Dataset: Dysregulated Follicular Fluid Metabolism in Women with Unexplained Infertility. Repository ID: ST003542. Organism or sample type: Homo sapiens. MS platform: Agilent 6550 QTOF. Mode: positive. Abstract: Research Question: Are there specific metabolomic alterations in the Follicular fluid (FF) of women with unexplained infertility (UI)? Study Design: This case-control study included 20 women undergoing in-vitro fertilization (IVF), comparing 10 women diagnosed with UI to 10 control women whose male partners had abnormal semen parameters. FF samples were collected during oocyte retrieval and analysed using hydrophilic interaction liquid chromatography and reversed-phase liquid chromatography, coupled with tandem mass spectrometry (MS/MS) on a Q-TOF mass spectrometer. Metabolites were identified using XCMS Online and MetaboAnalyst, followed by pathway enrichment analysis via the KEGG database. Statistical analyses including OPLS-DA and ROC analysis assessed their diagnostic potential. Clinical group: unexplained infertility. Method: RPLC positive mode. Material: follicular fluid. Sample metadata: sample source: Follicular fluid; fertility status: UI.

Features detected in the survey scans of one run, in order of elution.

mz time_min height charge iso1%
991.669 8.95 2.5e6 1 53
478.327 8.95 2.3e5 1 23
595.378 8.95 2.7e4 1 34
269.225 8.95 1.8e4 1 24
496.341 9.00 1.2e7 1 38
590.423 9.00 8.4e4 1 32
573.396 9.00 5.0e4 - -
618.450 9.00 3.9e4 1 35
639.404 9.06 3.0e4 1 36
999.654 9.06 1.5e4 - -
634.449 9.11 1.1e5 1 34
617.422 9.11 6.7e4 - -
104.107 9.11 6.4e4 1 6
662.476 9.11 3.9e4 1 36
975.671 9.11 2.4e4 1 48
977.685 9.16 2.8e4 1 45
678.475 9.22 1.2e5 1 35
570.352 9.22 1.1e5 1 28
661.448 9.22 8.2e4 - -
400.338 9.22 7.5e4 - -
683.429 9.22 2.4e4 1 37
699.405 9.22 1.5e4 - -
522.353 9.26 3.2e6 1 27
518.320 9.26 4.6e5 1 25
480.343 9.26 2.5e5 1 25
305.246 9.26 3.1e4 1 23
313.272 9.26 2.6e4 1 23
232.074 9.26 2.2e4 1 17
459.246 9.26 1.8e4 - -
482.358 9.31 3.5e5 1 24
722.501 9.31 1.2e5 1 37
399.323 9.31 1.1e5 - -
705.474 9.31 7.2e4 - -
329.245 9.31 3.7e4 1 23
504.340 9.31 3.3e4 1 32
727.455 9.31 2.1e4 1 41
250.085 9.31 1.9e4 1 17
510.354 9.37 3.0e5 1 25
572.367 9.37 9.7e4 - -
766.526 9.37 9.5e4 1 38
426.355 9.37 9.3e4 1 30
415.318 9.37 3.1e4 1 29
750.520 9.37 2.9e4 1 34
443.230 9.37 2.7e4 1 30
331.225 9.37 2.6e4 - -
401.340 9.37 2.5e4 - -
771.480 9.37 1.6e4 1 46
284.329 9.37 1.6e4 1 20
743.431 9.37 1.6e4 - -
532.336 9.37 1.5e4 1 32
256.263 9.42 5.9e5 1 16
508.374 9.42 2.5e5 1 25
548.367 9.42 1.7e5 1 29
482.322 9.42 7.3e4 1 25
749.500 9.42 5.5e4 - -
413.303 9.42 2.8e4 1 32
337.212 9.42 2.5e4 1 24
794.547 9.42 2.0e4 1 39
265.251 9.42 1.7e4 1 22
397.308 9.48 1.1e5 1 26
810.552 9.48 5.9e4 1 42
793.526 9.48 3.1e4 - -
331.261 9.48 2.7e4 1 26
546.352 9.58 7.1e5 1 26
524.372 9.65 1.2e7 1 41
506.358 9.65 1.3e5 1 28
854.578 9.65 3.2e4 1 45
543.341 9.65 2.5e4 2 56
837.551 9.65 1.6e4 - -
333.276 9.70 5.7e4 1 24
358.225 9.70 3.1e4 - -
341.302 9.70 1.8e4 1 25
550.379 9.76 1.1e5 1 26
270.278 9.76 4.7e4 1 18
268.298 9.76 4.2e4 1 20
311.306 9.76 2.1e4 - -
562.323 9.76 2.1e4 1 32
898.603 9.76 2.1e4 1 46
428.369 9.76 1.9e4 - -
270.313 9.76 1.9e4 1 20
510.390 9.82 7.3e4 1 30
310.308 9.82 3.8e4 - -
487.276 9.82 2.1e4 1 28
440.406 9.82 1.7e4 - -
298.309 9.87 7.5e4 1 19
326.340 9.87 6.6e4 1 23
538.385 9.87 3.6e4 1 29
604.307 9.87 2.1e4 1 31
536.418 9.87 1.5e4 - -
413.264 9.93 1.3e5 1 22
359.293 9.93 1.0e5 - -
540.424 9.93 4.6e4 1 33
121.028 9.93 3.4e4 - -
512.426 9.93 2.2e4 1 33
335.292 9.93 1.7e4 1 25
284.294 9.99 1.3e6 1 17
391.283 9.99 3.2e5 1 21
436.340 9.99 3.2e5 1 27
149.023 9.99 1.3e5 1 8
659.284 9.99 8.1e4 1 34
920.587 9.99 5.1e4 1 51
469.386 9.99 3.6e4 1 31
279.157 9.99 3.4e4 1 17
514.443 9.99 3.3e4 1 34
113.132 9.99 2.7e4 - -
491.368 9.99 1.8e4 - -
682.361 10.04 3.0e6 1 37
637.303 10.04 1.3e6 1 33
668.344 10.04 9.6e4 1 37
974.635 10.04 9.6e4 1 56
654.328 10.04 5.5e4 1 38
584.485 10.04 5.3e4 1 36
581.239 10.04 5.1e4 1 29
696.373 10.04 5.0e4 1 41
405.370 10.04 5.0e4 1 28
312.324 10.04 3.9e4 1 22
425.377 10.04 3.4e4 1 37
621.306 10.04 2.2e4 1 37
666.364 10.04 2.1e4 1 39
561.409 10.04 1.8e4 - -
340.353 10.09 7.4e4 1 17
321.313 10.09 5.4e4 1 25
563.426 10.09 4.5e4 - -
360.320 10.09 4.1e4 - -
361.310 10.09 3.5e4 1 22
552.400 10.09 3.3e4 1 35
488.456 10.09 2.5e4 1 31
451.374 10.09 2.0e4 1 32
763.393 10.09 1.8e4 1 42
501.390 10.09 1.6e4 - -
474.447 10.09 1.5e4 - -
338.341 10.14 1.5e6 1 23
586.500 10.14 9.5e4 1 35
383.397 10.14 8.7e4 1 26
564.457 10.14 5.6e4 1 34
521.417 10.14 4.8e4 1 38
675.672 10.14 4.3e4 1 49
519.401 10.14 3.2e4 - -
407.381 10.14 2.8e4 1 30
421.368 10.14 2.6e4 1 31
367.334 10.14 2.4e4 1 30
538.439 10.14 2.3e4 1 52
449.360 10.14 2.1e4 - -
397.344 10.14 1.9e4 1 37
475.374 10.14 1.5e4 1 39
517.383 10.14 1.5e4 - -
315.231 10.19 8.9e5 1 20
376.257 10.19 8.4e4 - -
520.349 10.19 7.3e4 1 32
566.474 10.19 6.0e4 1 42
540.457 10.19 4.8e4 1 36
468.438 10.19 3.8e4 1 35
475.295 10.19 3.2e4 1 29
433.364 10.19 3.1e4 1 31
503.407 10.19 2.8e4 1 39
354.371 10.19 2.6e4 1 29
387.324 10.19 2.6e4 1 26
652.560 10.19 2.2e4 1 43
496.431 10.19 1.9e4 - -
908.546 10.19 1.8e4 1 59
118.086 10.19 1.8e4 - -
864.520 10.19 1.7e4 1 53
477.391 10.19 1.7e4 - -
520.430 10.19 1.6e4 - -
381.312 10.19 1.5e4 - -
464.372 10.25 1.5e5 1 33
419.314 10.25 1.1e5 1 28
568.455 10.25 7.3e4 - -
542.473 10.25 5.3e4 1 37
530.436 10.25 4.9e4 1 51
317.244 10.25 4.1e4 1 19
523.433 10.25 3.1e4 - -
478.421 10.25 2.9e4 - -
456.438 10.25 2.3e4 - -
547.433 10.25 2.3e4 - -
458.453 10.25 2.2e4 - -
441.297 10.25 2.0e4 - -
470.451 10.25 2.0e4 1 33
415.354 10.25 1.9e4 - -
393.354 10.25 1.7e4 1 34
952.570 10.25 1.6e4 1 64
466.421 10.25 1.6e4 - -
403.354 10.25 1.6e4 - -
217.180 10.25 1.5e4 - -
127.147 10.25 1.5e4 - -
568.489 10.30 1.3e5 1 35
592.489 10.30 6.9e4 - -
383.329 10.30 6.0e4 1 27
435.380 10.30 5.5e4 - -
585.267 10.30 4.4e4 1 34
505.422 10.30 4.2e4 1 38
636.516 10.30 4.2e4 1 44
593.481 10.30 4.1e4 - -
299.137 10.30 3.7e4 1 20
105.069 10.30 3.2e4 - -
615.456 10.30 3.2e4 - -
656.541 10.30 2.6e4 1 41
411.362 10.30 2.4e4 1 35
337.308 10.30 2.3e4 - -
435.345 10.30 2.0e4 - -
